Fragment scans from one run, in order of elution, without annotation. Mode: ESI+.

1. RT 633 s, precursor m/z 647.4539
<mzs>147.116 189.171 264.265 291.118 347.178 403.237 441.287 480.289 588.552 647.460</mzs>
<intensities>81 62 113 95 269 65 203 64 76 1000</intensities>

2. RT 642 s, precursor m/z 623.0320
<mzs>331.952 393.973 413.975 415.976 455.989 475.996 477.992 540.006 558.015 623.032</mzs>
<intensities>147 213 177 165 163 212 379 826 267 1000</intensities>

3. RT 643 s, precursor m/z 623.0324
<mzs>393.970 413.978 415.970 455.987 475.995 477.992 540.006 541.004 558.017 623.032</mzs>
<intensities>266 169 134 167 257 453 1000 119 332 940</intensities>

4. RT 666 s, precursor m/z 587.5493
<mzs>112.018 197.082 324.124 585.433 587.547</mzs>
<intensities>55 51 51 49 1000</intensities>

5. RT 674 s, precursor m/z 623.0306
<mzs>393.971 395.970 415.976 455.989 475.996 477.988 478.986 540.010 558.020 623.031</mzs>
<intensities>278 122 184 186 300 442 116 1000 337 889</intensities>

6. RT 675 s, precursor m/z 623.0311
<mzs>289.949 393.972 413.975 415.971 455.989 475.990 477.990 540.007 558.012 623.030</mzs>
<intensities>170 216 183 199 266 282 354 846 274 1000</intensities>

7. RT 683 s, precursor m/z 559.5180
<mzs>191.995 202.091 265.123 557.423 559.518</mzs>
<intensities>60 60 54 73 1000</intensities>

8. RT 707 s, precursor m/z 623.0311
<mzs>393.968 415.972 455.990 475.989 477.991 540.004 541.004 558.021 621.422 623.031</mzs>
<intensities>303 173 258 213 401 1000 127 275 151 956</intensities>

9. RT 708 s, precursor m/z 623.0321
<mzs>351.962 393.973 413.974 415.972 455.986 475.992 477.991 540.006 558.018 623.032</mzs>
<intensities>184 186 195 227 176 195 572 1000 200 924</intensities>

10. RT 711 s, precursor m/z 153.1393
<mzs>125.109 134.078 153.139</mzs>
<intensities>109 41 1000</intensities>

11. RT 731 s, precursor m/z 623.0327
<mzs>393.970 413.978 415.970 455.987 475.993 477.989 540.005 541.008 558.019 623.033</mzs>
<intensities>309 180 118 224 212 340 1000 127 332 850</intensities>

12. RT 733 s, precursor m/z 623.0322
<mzs>216.923 226.950 393.969 415.972 455.990 475.999 477.988 540.006 558.014 623.030</mzs>
<intensities>178 344 225 221 240 258 372 1000 278 819</intensities>

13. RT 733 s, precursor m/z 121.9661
<mzs>106.065 107.060 108.074 121.964</mzs>
<intensities>1000 589 393 863</intensities>

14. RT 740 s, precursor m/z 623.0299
<mzs>331.954 393.969 415.972 455.987 475.992 477.989 540.007 541.010 558.015 623.032</mzs>
<intensities>140 216 148 190 239 378 1000 123 340 998</intensities>

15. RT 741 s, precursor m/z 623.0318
<mzs>331.954 393.971 415.972 455.988 475.994 477.988 540.007 541.013 558.017 623.032</mzs>
<intensities>113 168 111 189 195 367 1000 118 262 984</intensities>

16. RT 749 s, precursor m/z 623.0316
<mzs>393.970 413.976 415.971 455.987 475.994 477.990 540.005 541.008 558.016 623.032</mzs>
<intensities>193 135 129 203 224 379 1000 105 285 941</intensities>

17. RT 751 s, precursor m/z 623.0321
<mzs>393.971 413.976 415.972 455.988 475.993 477.989 540.006 541.009 558.016 623.033</mzs>
<intensities>235 139 142 192 220 373 1000 137 330 936</intensities>

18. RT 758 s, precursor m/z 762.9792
<mzs>282.887 540.005 602.024 622.026 677.967 678.963 695.972 705.983 721.949 739.962</mzs>
<intensities>147 340 588 159 588 210 1000 128 493 648</intensities>

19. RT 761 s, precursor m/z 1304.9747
<mzs>622.033 683.951 685.949 701.966 702.965 703.960 706.006 711.952 851.915 1304.973</mzs>
<intensities>209 207 86 1000 159 489 63 81 61 275</intensities>

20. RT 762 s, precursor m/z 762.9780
<mzs>540.012 602.027 623.028 677.961 678.966 693.958 695.976 705.992 721.950 739.965</mzs>
<intensities>211 563 128 617 222 231 1000 175 497 489</intensities>

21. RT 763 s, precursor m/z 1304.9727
<mzs>622.032 683.931 701.962 702.957 703.962 704.971 705.984 711.963 713.948 1304.964</mzs>
<intensities>169 69 1000 136 418 102 92 143 52 157</intensities>

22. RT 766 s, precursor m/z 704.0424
<mzs>168.997 176.959 501.187 539.998 582.024 602.020 622.029 644.013 645.010 646.007</mzs>
<intensities>58 54 56 56 69 129 142 1000 182 81</intensities>

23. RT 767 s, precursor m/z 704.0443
<mzs>266.913 477.990 515.148 562.035 602.028 622.021 644.014 645.046 657.975 685.973</mzs>
<intensities>36 36 38 49 154 125 1000 42 39 65</intensities>

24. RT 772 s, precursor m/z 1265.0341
<mzs>404.905 622.030 644.009 645.019 646.017 721.951</mzs>
<intensities>31 122 1000 208 38 31</intensities>

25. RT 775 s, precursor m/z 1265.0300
<mzs>622.037 644.013 645.005 1107.053 1148.095</mzs>
<intensities>160 1000 136 35 31</intensities>

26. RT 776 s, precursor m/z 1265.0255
<mzs>147.033 622.028 623.025 644.011 645.016 646.012</mzs>
<intensities>53 141 36 1000 165 38</intensities>

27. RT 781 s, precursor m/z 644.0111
<mzs>191.954 296.987 394.976 501.097 582.027 587.805 602.014 603.022 644.015</mzs>
<intensities>68 61 64 57 56 60 460 57 1000</intensities>

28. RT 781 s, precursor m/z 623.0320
<mzs>393.971 413.977 415.973 455.987 475.994 477.989 540.006 541.010 558.016 623.032</mzs>
<intensities>193 112 118 152 194 314 894 107 285 1000</intensities>

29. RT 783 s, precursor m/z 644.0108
<mzs>310.994 351.958 455.984 518.007 562.011 582.016 602.019 603.013 622.026 644.011</mzs>
<intensities>86 91 100 95 106 81 502 82 71 1000</intensities>

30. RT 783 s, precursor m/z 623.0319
<mzs>393.969 413.978 415.973 455.987 475.994 477.990 540.006 541.008 558.016 623.032</mzs>
<intensities>225 128 122 185 216 351 990 122 339 1000</intensities>

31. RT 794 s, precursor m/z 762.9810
<mzs>540.013 602.028 622.034 675.965 677.962 694.974 695.977 696.983 721.957 739.967</mzs>
<intensities>216 451 249 146 970 122 1000 162 648 765</intensities>

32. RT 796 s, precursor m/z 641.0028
<mzs>322.135 458.047 582.041 602.024 603.018 622.035 640.996</mzs>
<intensities>97 93 162 1000 199 153 278</intensities>

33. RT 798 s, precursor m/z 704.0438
<mzs>602.027 622.030 644.015 645.015 683.965</mzs>
<intensities>114 60 1000 123 39</intensities>

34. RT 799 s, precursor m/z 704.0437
<mzs>440.978 602.019 622.024 644.013 645.010</mzs>
<intensities>58 242 53 1000 139</intensities>

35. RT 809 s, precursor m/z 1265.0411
<mzs>622.043 644.011 645.013 646.001</mzs>
<intensities>115 1000 123 52</intensities>

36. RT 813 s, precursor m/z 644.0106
<mzs>261.961 334.903 531.013 538.005 539.999 571.958 582.030 602.023 603.028 644.013</mzs>
<intensities>60 51 65 60 76 55 83 558 66 1000</intensities>

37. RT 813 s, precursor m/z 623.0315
<mzs>331.953 393.969 413.976 415.971 455.986 475.994 477.989 540.006 558.015 623.032</mzs>
<intensities>110 175 136 105 179 187 319 891 284 1000</intensities>

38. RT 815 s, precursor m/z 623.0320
<mzs>393.970 413.977 415.972 455.988 475.992 477.988 540.006 541.007 558.016 623.032</mzs>
<intensities>205 124 119 185 233 348 942 110 305 1000</intensities>

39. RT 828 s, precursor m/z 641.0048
<mzs>344.077 455.938 518.014 582.020 602.018 603.035 637.979 638.968 641.001</mzs>
<intensities>78 71 70 82 1000 147 60 69 126</intensities>

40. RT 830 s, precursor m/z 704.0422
<mzs>385.230 512.793 538.016 582.015 602.024 603.031 644.014 645.025 646.004 685.973</mzs>
<intensities>47 39 45 37 204 58 1000 177 38 65</intensities>

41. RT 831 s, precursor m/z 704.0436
<mzs>582.023 602.023 603.026 644.015 645.017 646.318 659.980</mzs>
<intensities>73 145 63 1000 193 45 55</intensities>

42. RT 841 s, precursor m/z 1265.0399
<mzs>340.884 622.028 644.018 645.028</mzs>
<intensities>46 121 1000 149</intensities>

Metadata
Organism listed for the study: Chordata
Acquired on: maXis
Health: no disease reported
Extract: methanol (100%)
Material: feces (bile acid extract)
Method: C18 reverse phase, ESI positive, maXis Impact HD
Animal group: birds
Data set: TEST Bile Acids
MassIVE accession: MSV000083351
